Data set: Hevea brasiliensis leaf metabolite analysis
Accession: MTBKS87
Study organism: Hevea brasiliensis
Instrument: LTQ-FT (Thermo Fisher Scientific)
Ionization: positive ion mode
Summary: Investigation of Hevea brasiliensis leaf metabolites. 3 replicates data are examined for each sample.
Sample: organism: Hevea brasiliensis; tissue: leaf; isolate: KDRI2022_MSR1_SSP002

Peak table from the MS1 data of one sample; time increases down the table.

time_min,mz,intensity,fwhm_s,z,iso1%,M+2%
25.89,1059.398,6.3e3,13,-,-,-
25.92,923.223,9.6e3,7,-,-,-
25.92,254.104,7.1e3,9,-,-,-
25.92,477.171,6.3e3,10,-,-,-
25.94,535.076,1.7e4,12,-,-,-
25.94,409.172,1.7e4,12,1,35,-
25.94,451.110,1.6e4,10,-,-,-
25.94,451.118,1.5e4,10,-,-,-
25.94,387.191,1.4e4,12,1,19,-
25.94,795.379,1.3e4,8,-,-,-
25.94,438.136,1.0e4,9,-,-,-
25.94,859.300,9.7e3,6,-,-,-
25.94,404.217,9.5e3,13,-,-,-
25.94,404.225,9.3e3,15,1,28,-
25.94,854.345,8.4e3,7,-,-,-
25.94,918.267,7.5e3,8,-,-,-
25.94,286.567,6.0e3,10,-,-,-
25.94,225.562,5.9e3,10,-,-,-
25.94,468.135,5.7e3,11,-,-,-
25.96,1035.976,5.7e3,6,-,-,-
25.99,379.039,2.2e4,35,1,12,-
25.99,565.190,1.2e4,10,-,-,-
25.99,795.306,9.7e3,6,-,-,-
25.99,859.227,9.3e3,10,-,-,-
25.99,465.173,8.1e3,8,-,-,-
25.99,560.233,5.8e3,12,-,-,-
25.99,405.458,5.5e3,17,-,-,-
26.01,377.042,3.4e4,29,-,-,-
26.01,586.249,3.1e4,11,1,30,-
26.01,410.114,3.1e4,10,-,-,-
26.01,409.099,1.9e4,11,1,23,-
26.01,561.186,1.4e4,13,-,-,-
26.01,311.995,1.3e4,10,-,-,-
26.01,854.273,1.0e4,6,-,-,-
26.01,471.081,9.3e3,13,-,-,-
26.01,623.165,7.7e3,7,-,-,-
26.01,405.208,6.5e3,7,-,-,-
26.01,521.183,6.5e3,13,-,-,-
26.03,795.218,1.2e4,8,-,-,-
26.03,556.231,7.7e3,8,-,-,-
26.03,359.764,5.9e3,21,-,-,-
26.03,280.597,5.9e3,8,-,-,-
26.06,795.233,2.9e4,8,1,39,-
26.06,790.278,8.8e3,7,-,-,-
26.06,591.196,7.5e3,14,-,-,-
26.06,795.192,7.2e3,10,-,-,-
26.06,252.098,6.9e3,7,-,-,-
26.06,995.402,5.8e3,10,-,-,-
26.06,539.622,5.4e3,15,-,-,-
26.08,791.296,2.1e4,8,-,-,-
26.08,271.188,1.8e4,47,-,-,-
26.08,404.144,1.3e4,10,-,-,-
26.08,404.133,1.2e4,4,-,-,-
26.08,1123.648,1.1e4,23,-,-,-
26.08,309.004,7.0e3,8,-,-,-
26.08,811.905,6.7e3,36,-,-,-
26.08,249.202,5.8e3,13,-,-,-
26.10,400.207,1.2e4,13,-,-,-
26.10,400.214,1.1e4,13,-,-,-
26.10,786.341,9.5e3,6,-,-,-
26.10,473.161,9.3e3,16,-,-,-
26.10,791.253,6.0e3,7,-,-,-
26.13,458.259,1.4e4,9,-,-,-
26.15,311.001,5.7e3,36,-,-,-
26.15,361.089,5.5e3,6,-,-,-
26.18,377.042,2.6e4,10,-,-,-
26.18,441.233,2.5e4,13,1,21,-
26.18,743.274,2.3e4,9,1,36,-
26.18,458.260,2.2e4,9,-,-,-
26.18,405.169,1.9e4,13,-,-,-
26.18,405.162,1.8e4,14,-,-,-
26.18,467.144,1.8e4,14,-,-,-
26.18,621.215,1.8e4,14,1,28,-
26.18,380.123,1.7e4,7,-,-,-
26.18,787.357,1.5e4,9,-,-,-
26.18,738.319,1.3e4,7,-,-,-
26.18,616.260,9.7e3,13,-,-,-
26.18,381.036,9.7e3,17,-,-,-
26.18,252.099,9.3e3,4,-,-,-
26.18,411.199,6.8e3,6,-,-,-
26.18,1124.648,5.6e3,35,-,-,-
26.18,441.220,5.5e3,10,-,-,-
26.18,202.587,5.5e3,10,-,-,-
26.20,250.571,1.5e4,13,-,-,-
26.20,759.240,9.8e3,7,-,-,-
26.20,304.643,9.2e3,20,-,-,-
26.20,843.456,8.2e3,20,1,47,-
26.20,463.210,7.1e3,17,-,-,-
26.20,765.257,6.4e3,6,-,-,-
26.20,463.201,5.4e3,10,-,-,-
26.20,266.233,5.3e3,9,-,-,-
26.22,699.190,2.0e4,9,-,-,-
26.22,361.090,1.9e4,7,-,-,-
26.22,947.382,1.0e4,9,1,69,-
26.22,249.206,7.3e3,38,-,-,-
26.22,527.131,6.8e3,7,-,-,-
26.22,694.235,6.2e3,10,-,-,-
26.22,305.142,6.0e3,20,-,-,-
26.22,635.232,5.8e3,9,-,-,-
26.25,464.087,2.2e4,10,1,26,-
